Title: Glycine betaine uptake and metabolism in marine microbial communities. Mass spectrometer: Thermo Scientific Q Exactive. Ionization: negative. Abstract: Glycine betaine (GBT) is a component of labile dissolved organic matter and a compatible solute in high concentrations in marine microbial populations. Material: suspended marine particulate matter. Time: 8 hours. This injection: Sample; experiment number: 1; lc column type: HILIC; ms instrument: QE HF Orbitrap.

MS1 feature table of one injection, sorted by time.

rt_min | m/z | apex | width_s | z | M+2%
14.07 | 72.0078 | 1.8e5 | 9 | - | -
14.07 | 121.0432 | 9.4e4 | 10 | - | -
14.09 | 60.8694 | 4.6e5 | 6 | - | -
14.10 | 173.0823 | 1.4e5 | 15 | - | -
14.10 | 165.0773 | 1.1e5 | 12 | - | -
14.14 | 61.0268 | 3.0e5 | 10 | - | -
14.14 | 96.9685 | 2.9e5 | 16 | - | -
14.14 | 116.9333 | 1.2e5 | 8 | - | -
14.14 | 137.0346 | 1.0e5 | 8 | - | -
14.15 | 63.9994 | 1.4e5 | 7 | - | -
14.15 | 158.9336 | 1.3e5 | 7 | - | -
14.17 | 144.0556 | 2.0e5 | 8 | - | -
14.17 | 146.0713 | 2.0e5 | 14 | - | -
14.17 | 202.0728 | 1.9e5 | 14 | - | -
14.17 | 190.0727 | 1.7e5 | 9 | - | -
14.17 | 146.0348 | 1.5e5 | 8 | - | -
14.17 | 116.0242 | 1.5e5 | 7 | - | -
14.17 | 133.0396 | 1.3e5 | 8 | - | -
14.17 | 184.0618 | 1.2e5 | 14 | - | -
14.17 | 94.0285 | 1.1e5 | 8 | - | -
14.18 | 66.0085 | 3.4e5 | 17 | - | -
14.18 | 72.9918 | 1.3e5 | 15 | - | -
14.18 | 135.9441 | 1.2e5 | 25 | - | -
14.20 | 61.0269 | 3.4e5 | 5 | - | -
14.20 | 60.9571 | 2.6e5 | 8 | - | -
14.20 | 198.0777 | 1.7e5 | 8 | - | -
14.20 | 119.0239 | 1.1e5 | 7 | - | -
14.22 | 61.0359 | 3.0e5 | 25 | - | -
14.22 | 96.0554 | 1.5e5 | 7 | - | -
14.22 | 111.0187 | 1.3e5 | 7 | - | -
14.23 | 80.0104 | 1.7e5 | 28 | - | -
14.23 | 72.0078 | 1.5e5 | 18 | - | -
14.25 | 114.9350 | 2.0e5 | 32 | - | -
14.25 | 129.0910 | 1.5e5 | 21 | - | -
14.28 | 116.9273 | 5.7e5 | 52 | - | -
14.28 | 61.0367 | 1.8e5 | 15 | - | -
14.28 | 123.9009 | 1.6e5 | 36 | - | -
14.30 | 101.0232 | 1.4e5 | 30 | - | -
14.30 | 189.0398 | 8.3e4 | 10 | - | -
14.31 | 61.0171 | 9.1e5 | 9 | - | -
14.31 | 60.8694 | 6.1e5 | 13 | - | -
14.31 | 60.9565 | 3.3e5 | 25 | - | -
14.31 | 121.0283 | 3.0e5 | 19 | - | -
14.31 | 76.9687 | 2.1e5 | 24 | - | -
14.31 | 85.0282 | 1.1e5 | 22 | - | -
14.34 | 171.1382 | 1.3e5 | 35 | - | -
14.38 | 213.0724 | 1.7e5 | 15 | - | -
14.38 | 176.9317 | 1.4e5 | 22 | - | -
14.39 | 63.9994 | 1.8e5 | 32 | - | -
14.39 | 101.0344 | 1.1e5 | 6 | - | -
14.41 | 133.9840 | 9.0e4 | 5 | - | -
14.42 | 96.0079 | 1.1e5 | 27 | - | -
14.44 | 175.0239 | 1.3e5 | 9 | - | -
14.47 | 210.0780 | 1.4e5 | 7 | - | -
14.47 | 190.0726 | 1.3e5 | 12 | - | -
14.49 | 92.0241 | 6.6e5 | 6 | - | -
14.49 | 68.0129 | 6.0e5 | 4 | - | -
14.49 | 122.0348 | 5.7e5 | 7 | - | -
14.49 | 159.0667 | 4.5e5 | 6 | - | -
14.49 | 138.0661 | 3.2e5 | 7 | - | -
14.49 | 110.0347 | 3.1e5 | 6 | - | -
14.49 | 147.0665 | 2.9e5 | 13 | - | -
14.49 | 111.0552 | 2.7e5 | 9 | - | -
14.49 | 121.0396 | 2.5e5 | 12 | - | -
14.49 | 227.8301 | 2.1e5 | 10 | - | -
14.49 | 100.0391 | 2.0e5 | 10 | - | -
14.49 | 125.0344 | 1.8e5 | 13 | - | -
14.49 | 93.0081 | 1.7e5 | 8 | - | -
14.49 | 103.0023 | 9.0e4 | 18 | - | -
14.50 | 163.0615 | 7.2e5 | 5 | - | -
14.50 | 148.0505 | 7.1e5 | 5 | - | -
14.50 | 82.0285 | 6.9e5 | 5 | - | -
14.50 | 131.0352 | 6.5e5 | 11 | - | -
14.50 | 130.0399 | 6.4e5 | 10 | - | -
14.50 | 121.0507 | 5.5e5 | 10 | - | -
14.50 | 107.0238 | 3.5e5 | 12 | - | -
14.50 | 175.0616 | 3.1e5 | 17 | - | -
14.50 | 198.0778 | 3.1e5 | 5 | - | -
14.50 | 119.0239 | 1.8e5 | 22 | - | -
14.50 | 160.0506 | 1.6e5 | 14 | - | -
14.50 | 173.0459 | 1.6e5 | 9 | - | -
14.50 | 140.0455 | 1.6e5 | 9 | - | -
14.50 | 161.0458 | 1.5e5 | 13 | - | -
14.50 | 225.0890 | 1.3e5 | 8 | - | -
14.50 | 201.0774 | 1.2e5 | 10 | - | -
14.50 | 165.0772 | 8.6e4 | 6 | - | -
14.54 | 60.9667 | 8.1e5 | 10 | - | -
14.54 | 61.0269 | 3.0e5 | 18 | - | -
14.54 | 60.9780 | 1.9e5 | 38 | - | -
14.54 | 138.0186 | 1.2e5 | 20 | - | -
14.57 | 183.0668 | 1.3e5 | 10 | - | -
14.57 | 98.9655 | 1.1e5 | 22 | - | -
14.58 | 240.8706 | 1.9e5 | 11 | - | -
14.58 | 237.8709 | 1.3e5 | 9 | - | -
14.60 | 61.0062 | 2.5e5 | 18 | - | -
14.60 | 238.8698 | 1.5e5 | 13 | - | -
14.63 | 227.8326 | 1.9e5 | 8 | - | -
14.66 | 61.0097 | 1.4e5 | 9 | - | -
14.66 | 134.9807 | 8.8e4 | 15 | - | -
14.68 | 280.9054 | 1.2e5 | 19 | - | -
